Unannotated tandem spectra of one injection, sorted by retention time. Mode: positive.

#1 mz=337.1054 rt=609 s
mz = { 85.101,204.146,204.939,207.172,255.232,296.328,310.153,312.936,313.203,325.253,331.219,335.121,337.105 };
i = { 9.12,6.84,7.41,3.42,6.56,6.84,5.98,4.56,6.84,8.54,4.27,4.27,100.00 };

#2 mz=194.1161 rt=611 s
mz = { 95.090,126.993,152.108,184.920,190.984,194.115 };
i = { 12.19,16.59,8.78,9.27,8.29,100.00 };

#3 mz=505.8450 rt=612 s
mz = { 118.076,194.986,223.175,231.114,252.165,264.291,265.276,291.036,323.071,335.035,338.287,364.295,369.270,379.278,400.812,408.339,418.209,424.830,463.407,503.156,503.413,505.844 };
i = { 5.29,5.04,5.04,5.04,8.31,8.06,10.58,6.30,5.79,5.29,6.30,6.30,7.81,8.06,9.32,5.54,10.08,7.56,6.55,5.04,5.04,100.00 };

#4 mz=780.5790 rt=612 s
mz = { 125.002,135.119,146.981,184.021,184.073,185.077,339.288,361.272,362.277,387.282,389.309,420.323,446.344,485.303,592.590,597.485,639.571,721.474,722.479,776.654,777.638,778.582 };
i = { 3.78,3.31,2.90,2.90,100.00,7.70,4.14,7.70,3.98,2.69,4.45,4.65,4.86,3.20,3.05,4.34,4.60,3.62,2.58,6.00,5.48,5.27 };

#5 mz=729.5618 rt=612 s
mz = { 184.071,185.077,289.287,308.303,337.279,338.278,338.982,339.290,340.293,365.261,365.316,366.269,390.277,392.292,462.303,463.306,587.538,589.559,591.546,592.581,726.539,729.558 };
i = { 65.43,11.61,13.45,14.77,64.40,11.08,11.35,100.00,25.34,16.88,12.67,12.40,15.04,14.25,13.45,11.08,27.71,18.74,22.69,12.40,20.85,24.01 };

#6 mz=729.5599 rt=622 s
mz = { 83.083,125.001,184.073,263.248,292.300,309.303,337.274,338.277,339.288,340.298,361.269,362.278,390.280,391.282,392.294,587.538,588.547,589.552,591.569,592.578,726.530,729.564 };
i = { 13.35,13.98,75.76,17.70,18.63,16.46,77.95,18.63,100.00,29.81,27.63,18.01,26.70,15.52,63.36,40.04,25.15,34.15,36.02,32.61,32.61,67.69 };

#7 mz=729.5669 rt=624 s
mz = { 184.073,294.313,313.272,337.275,338.269,339.291,340.296,362.271,365.258,390.276,392.293,460.280,462.301,585.522,587.539,588.547,589.553,591.571,592.581,726.545,727.570,729.562 };
i = { 95.95,13.04,13.04,98.76,22.91,100.00,19.01,15.65,19.94,21.23,51.05,14.91,21.99,20.87,47.88,25.14,22.72,35.39,17.52,39.49,13.79,67.06 };

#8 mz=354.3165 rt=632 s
mz = { 75.021,113.080,163.115,167.942,196.154,240.243,303.242,310.306,313.266,313.306,314.022,314.282,331.304,337.131,338.362,352.358,352.675,354.321 };
i = { 7.92,8.42,8.91,9.90,13.87,11.39,6.43,10.39,6.93,10.39,8.91,6.43,11.88,9.90,6.93,25.73,5.94,100.00 };

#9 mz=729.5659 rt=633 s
mz = { 81.069,119.084,184.072,292.301,294.320,337.273,338.279,339.235,339.289,340.287,390.270,392.293,393.293,460.280,462.291,587.529,588.545,589.558,591.572,726.542,727.543,729.568 };
i = { 18.48,9.61,86.87,12.94,11.65,100.00,12.38,18.66,87.60,34.01,15.89,24.40,11.65,16.27,10.91,14.98,14.42,18.48,34.20,13.12,13.12,27.73 };

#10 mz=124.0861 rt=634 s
mz = { 84.955,124.088 };
i = { 3.62,100.00 };

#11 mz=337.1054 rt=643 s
mz = { 124.091,125.063,157.064,205.195,211.196,238.226,255.220,268.009,329.052,337.102 };
i = { 9.16,14.75,5.18,7.97,9.96,11.55,11.16,7.97,8.37,100.00 };

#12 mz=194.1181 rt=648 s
mz = { 110.055,135.045,173.101,175.047 };
i = { 20.30,100.00,19.55,14.28 };

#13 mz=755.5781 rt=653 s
mz = { 184.073,185.077,337.276,339.291,340.293,361.270,362.270,392.291,420.320,485.283,611.533,612.551,613.553,614.553,615.569,751.544,752.560,753.570,755.571 };
i = { 100.00,2.78,6.22,6.68,2.47,6.27,2.89,2.61,2.56,2.50,3.35,2.01,16.48,4.15,2.78,2.15,9.13,4.32,3.03 };

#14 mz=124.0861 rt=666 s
mz = { 111.995,124.087 };
i = { 2.78,100.00 };

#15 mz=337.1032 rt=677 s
mz = { 100.076,267.159,335.217,335.248,337.105 };
i = { 12.77,9.85,5.84,5.84,100.00 };

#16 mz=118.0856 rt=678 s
mz = { 75.056,76.932,115.966,118.084 };
i = { 3.32,7.48,9.14,100.00 };

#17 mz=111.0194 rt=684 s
mz = { 93.001,97.010,98.004,99.021,106.014,109.016 };
i = { 33.96,100.00,25.46,17.92,37.74,21.70 };

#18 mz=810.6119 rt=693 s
mz = { 124.998,184.073,185.076,207.999,264.271,337.274,339.292,361.275,474.371,808.624 };
i = { 4.27,100.00,7.13,2.99,2.58,3.93,3.03,2.94,2.46,2.62 };

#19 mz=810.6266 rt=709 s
mz = { 124.999,184.074,185.079,207.994,337.273,339.289,361.275,627.531,629.553,808.636 };
i = { 2.12,100.00,6.26,2.96,5.86,2.94,2.13,2.36,3.99,4.14 };

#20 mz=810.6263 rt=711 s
mz = { 184.073,185.078,207.997,337.273,361.264,627.526,629.552,669.609,806.602,808.615 };
i = { 100.00,6.18,3.67,9.16,3.22,2.51,4.73,3.13,2.51,4.75 };

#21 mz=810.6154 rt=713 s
mz = { 125.001,184.073,185.077,208.000,337.274,339.284,361.270,629.557,669.619,808.618,810.613 };
i = { 2.99,100.00,5.61,2.55,3.58,2.40,2.04,2.48,2.30,3.45,14.56 };

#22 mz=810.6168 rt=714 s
mz = { 124.999,184.073,185.073,207.995,337.273,339.291,361.273,629.546,807.578,808.576,808.628,810.626 };
i = { 3.41,100.00,4.26,2.71,4.04,3.27,2.52,3.63,2.35,2.49,5.18,13.55 };

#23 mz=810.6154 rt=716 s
mz = { 124.996,184.073,185.078,207.999,337.272,339.290,629.553,669.616,808.625,810.609 };
i = { 2.48,100.00,4.63,3.25,3.89,2.13,2.60,2.55,4.36,11.04 };

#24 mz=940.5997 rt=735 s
mz = { 163.112,184.070,203.196,219.175,220.179,415.171,416.169,472.244,528.297,529.301,582.245,584.373,641.435,661.411,695.363,751.429,936.592,936.648,937.569,937.647,938.593,940.598 };
i = { 1.62,4.10,1.40,9.45,4.32,2.02,1.40,1.71,2.30,4.41,1.49,2.11,2.36,3.20,1.62,2.08,2.05,9.47,2.24,3.48,2.18,100.00 };

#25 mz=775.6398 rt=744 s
mz = { 124.998,184.073,185.076,771.613,772.620,773.623,775.640 };
i = { 2.74,100.00,7.35,4.73,35.47,15.08,3.43 };

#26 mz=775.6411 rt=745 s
mz = { 124.999,184.073,185.076,771.608,772.621,773.625,775.640 };
i = { 3.65,100.00,7.93,5.10,37.70,16.56,3.87 };

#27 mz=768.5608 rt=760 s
mz = { 124.999,184.073,185.077,627.537 };
i = { 2.69,100.00,3.99,3.04 };

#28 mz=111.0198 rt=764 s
mz = { 78.940,88.004,97.007,99.005,100.012,106.013 };
i = { 21.00,79.00,100.00,37.99,64.99,40.99 };

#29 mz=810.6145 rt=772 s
mz = { 125.000,146.979,184.074,185.076,207.998,337.274,339.287,474.371,603.538,605.543,625.522,627.535,667.608,669.615,670.621,671.636,749.503,808.584,810.605 };
i = { 3.26,3.77,100.00,4.89,5.30,6.73,2.42,2.64,2.84,2.22,4.63,2.62,2.11,2.79,2.26,2.13,2.53,22.88,15.15 };

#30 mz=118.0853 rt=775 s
mz = { 117.063,117.089,117.959,118.086 };
i = { 3.52,4.82,12.61,100.00 };

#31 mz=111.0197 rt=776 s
mz = { 88.006,97.010,98.005,99.021,100.013,106.014,107.011,109.017,111.022 };
i = { 8.92,100.00,20.45,12.27,11.52,83.64,10.03,28.61,24.16 };

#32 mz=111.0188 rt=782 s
mz = { 88.002,96.964,97.008,98.007,101.054,101.943,106.016,107.011,107.984,109.020 };
i = { 64.86,14.35,100.00,32.68,13.86,5.94,83.66,15.84,6.44,15.35 };

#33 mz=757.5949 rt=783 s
mz = { 124.998,184.073,185.076,363.293,754.568 };
i = { 2.24,100.00,4.09,2.11,2.69 };

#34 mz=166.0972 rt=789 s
mz = { 108.078,109.058,109.073,124.087,125.076,126.037,126.058,138.089,138.985,147.119,148.090,149.046,149.078,150.070,166.100 };
i = { 5.57,7.69,14.59,17.50,14.06,6.63,7.69,7.16,5.57,5.30,6.90,6.37,6.90,4.24,100.00 };

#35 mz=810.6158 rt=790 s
mz = { 125.000,146.982,184.073,185.077,207.999,337.275,339.291,361.280,446.354,474.367,475.377,603.540,625.516,627.533,629.542,667.604,669.628,671.643,749.520,751.518,806.551,808.587 };
i = { 3.09,10.77,100.00,3.68,9.19,10.05,4.24,3.25,2.57,3.40,2.66,2.60,5.13,2.82,2.47,3.90,2.41,2.29,3.16,3.74,4.30,25.88 };

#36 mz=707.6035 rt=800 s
mz = { 124.997,165.157,175.133,184.072,185.076,233.171,289.289,392.322,439.220,482.375,495.277,561.543,563.524,564.550,606.536,689.736,703.619,704.543,704.591,705.576,705.723,707.609 };
i = { 2.20,2.13,3.95,33.81,4.94,2.43,2.58,2.28,3.57,3.27,2.20,3.72,7.53,2.36,2.13,2.89,2.51,4.18,2.28,4.56,2.66,100.00 };

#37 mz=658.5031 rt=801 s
mz = { 170.146,177.116,214.126,227.111,265.124,266.285,268.296,272.198,284.138,396.268,416.242,434.247,509.378,544.361,546.371,547.378,638.523,644.669,645.678,656.486,656.652,658.499 };
i = { 1.38,1.90,1.46,1.38,1.82,2.19,1.58,1.54,1.98,1.25,2.59,2.59,1.34,1.90,6.07,2.19,1.86,1.54,1.90,15.50,1.29,100.00 };

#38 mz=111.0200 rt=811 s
mz = { 78.999,88.004,97.008,98.009,100.013,106.014,107.011,109.019,111.021 };
i = { 10.71,22.76,100.00,37.50,15.62,41.09,14.29,51.34,13.40 };

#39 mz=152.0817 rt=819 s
mz = { 110.071,111.077,122.082,123.090,124.083,133.087,134.072,135.059,152.085 };
i = { 33.14,28.67,10.19,10.19,29.31,17.19,14.65,17.83,100.00 };

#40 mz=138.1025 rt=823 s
mz = { 121.065,123.067,138.099 };
i = { 6.75,11.82,100.00 };

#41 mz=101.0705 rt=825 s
mz = { 88.500,101.071 };
i = { 11.74,100.00 };

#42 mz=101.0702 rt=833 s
mz = { 100.108,100.511,101.068,101.128 };
i = { 6.19,10.65,100.00,4.12 };

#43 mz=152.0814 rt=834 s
mz = { 109.072,110.070,111.060,126.069,135.070,135.091,152.084 };
i = { 4.36,7.34,5.96,8.95,4.82,5.51,100.00 };

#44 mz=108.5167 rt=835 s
mz = { 107.954,108.058,108.078 };
i = { 100.00,59.52,42.85 };

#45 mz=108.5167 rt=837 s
mz = { 108.056,108.081,108.515 };
i = { 100.00,26.20,59.52 };

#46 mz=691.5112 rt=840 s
mz = { 87.080,101.065,113.128,141.053,147.002,154.039,173.150,184.073,198.077,215.146,269.005,307.193,467.268,577.283,577.373,579.389,580.411,668.128,688.500,689.496,689.680,691.511 };
i = { 2.30,2.38,2.30,2.79,2.05,2.13,2.30,4.02,2.38,2.79,2.46,2.38,3.78,2.62,9.35,7.96,4.92,2.30,3.85,41.09,2.13,100.00 };

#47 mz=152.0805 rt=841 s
mz = { 110.070,111.058,124.081,127.934,134.050,134.075,136.096,152.083 };
i = { 10.40,8.40,9.60,5.60,8.00,8.40,11.60,100.00 };

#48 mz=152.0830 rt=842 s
mz = { 110.072,122.085,124.079,134.074,135.092,152.082 };
i = { 6.08,8.51,7.29,8.81,24.62,100.00 };

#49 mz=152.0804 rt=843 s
mz = { 110.060,111.097,152.080 };
i = { 16.47,15.25,100.00 };

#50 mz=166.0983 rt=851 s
mz = { 83.061,110.095,120.075,124.085,125.081,126.076,127.127,137.107,138.074,149.082,151.049,151.116,160.975,166.099 };
i = { 3.73,5.07,4.53,27.73,22.94,5.33,12.00,9.33,4.80,6.40,7.46,5.33,3.47,100.00 };

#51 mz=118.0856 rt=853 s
mz = { 85.042,94.943,118.085 };
i = { 5.12,7.81,100.00 };

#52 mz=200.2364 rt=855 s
mz = { 86.071,154.023,160.092,170.088,200.240 };
i = { 2.91,4.70,2.46,8.06,100.00 };

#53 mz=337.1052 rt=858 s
mz = { 93.067,158.954,195.110,207.060,210.114,214.080,256.261,275.276,277.131,290.171,296.296,296.323,303.305,320.331,321.322,335.154,335.208,335.294,337.107 };
i = { 10.40,6.42,5.51,9.48,7.65,6.12,8.56,7.95,7.03,4.59,3.67,5.20,6.42,7.34,8.56,6.12,5.81,5.20,100.00 };

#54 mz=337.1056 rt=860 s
mz = { 109.100,114.089,123.038,129.147,185.172,223.094,248.215,261.202,276.156,287.118,291.094,317.678,319.156,335.173,335.283,337.106 };
i = { 7.24,9.66,12.76,6.21,10.35,9.66,7.93,8.62,4.83,4.48,8.97,6.55,8.97,5.86,12.76,100.00 };

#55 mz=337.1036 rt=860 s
mz = { 83.087,85.102,178.120,179.093,209.117,280.146,296.334,298.122,335.138,335.173,335.253,335.308,337.102 };
i = { 17.32,14.86,9.90,9.90,15.34,5.94,17.82,9.90,10.89,31.69,6.93,5.94,100.00 };

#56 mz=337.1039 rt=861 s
mz = { 212.119,224.128,263.236,276.178,296.322,299.148,333.990,334.162,335.242,335.262,337.105 };
i = { 5.91,6.16,4.93,5.42,3.70,9.36,3.45,6.90,2.96,5.17,100.00 };

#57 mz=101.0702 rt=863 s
mz = { 100.077,101.070,101.161 };
i = { 19.87,100.00,5.13 };

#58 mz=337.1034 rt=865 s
mz = { 83.084,102.057,107.058,166.167,167.921,213.127,215.130,226.137,228.990,249.077,279.088,291.892,299.153,335.175,335.244,337.105 };
i = { 6.40,6.16,5.66,4.68,3.94,3.45,6.16,5.91,3.20,6.90,6.40,9.85,3.70,7.64,4.93,100.00 };

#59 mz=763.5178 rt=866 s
mz = { 86.095,97.076,101.070,102.074,124.999,184.072,185.074,313.277,340.290,619.602,759.611,760.588,761.584,763.514 };
i = { 2.74,2.41,100.00,3.20,3.49,66.65,3.78,2.95,2.88,3.28,2.48,11.41,6.20,6.73 };

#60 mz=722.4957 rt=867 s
mz = { 120.964,184.073,307.104,327.081,383.140,439.202,440.208,495.266,496.264,551.328,552.327,607.391,608.401,663.452,664.456,665.462,681.487,685.436,686.435,703.450,719.585,722.503 };
i = { 2.38,20.37,2.45,3.46,5.18,10.61,4.69,19.36,8.01,15.99,5.39,18.16,8.64,47.56,19.25,4.06,5.32,100.00,23.97,2.91,4.79,4.06 };

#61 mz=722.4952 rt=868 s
mz = { 184.074,251.049,327.076,383.140,439.203,440.205,495.266,496.267,551.329,552.331,607.390,608.397,663.453,664.457,665.461,685.435,686.440,722.506 };
i = { 6.23,2.50,5.20,7.62,16.42,2.78,24.11,8.12,21.94,10.03,24.22,8.54,44.75,18.65,3.55,100.00,27.32,4.02 };

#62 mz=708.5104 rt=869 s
mz = { 251.045,327.073,340.295,383.141,439.202,440.204,495.267,496.268,551.331,552.331,607.393,608.400,609.388,663.455,664.459,665.444,665.475,687.475,688.477,705.534,706.476,708.511 };
i = { 5.67,14.03,5.36,35.77,74.12,12.16,92.04,30.71,70.02,35.77,77.64,21.96,5.67,90.72,41.33,5.26,5.88,6.29,4.12,7.73,9.69,100.00 };

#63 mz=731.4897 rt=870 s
mz = { 97.100,184.073,313.274,339.289,340.289,390.280,392.303,439.200,587.548,589.554,663.447,664.450,685.434,686.359,686.439,687.441,688.448,727.468,728.465,728.553,729.555,731.493 };
i = { 2.14,12.49,2.67,26.25,7.48,3.67,3.24,3.27,3.47,4.27,2.37,2.60,5.18,5.91,87.50,100.00,19.76,3.14,3.41,5.74,3.57,13.43 };

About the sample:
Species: Homo sapiens
Mass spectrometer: maXis
This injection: blank or medium control
Sample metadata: material: sputum; method: Bruker maXis Impact II, C18 reversed-phase LC-MS/MS; clinical group: cystic fibrosis; extract: ethyl acetate and methanol
Dataset: Longitudinal CF Sputum Samples
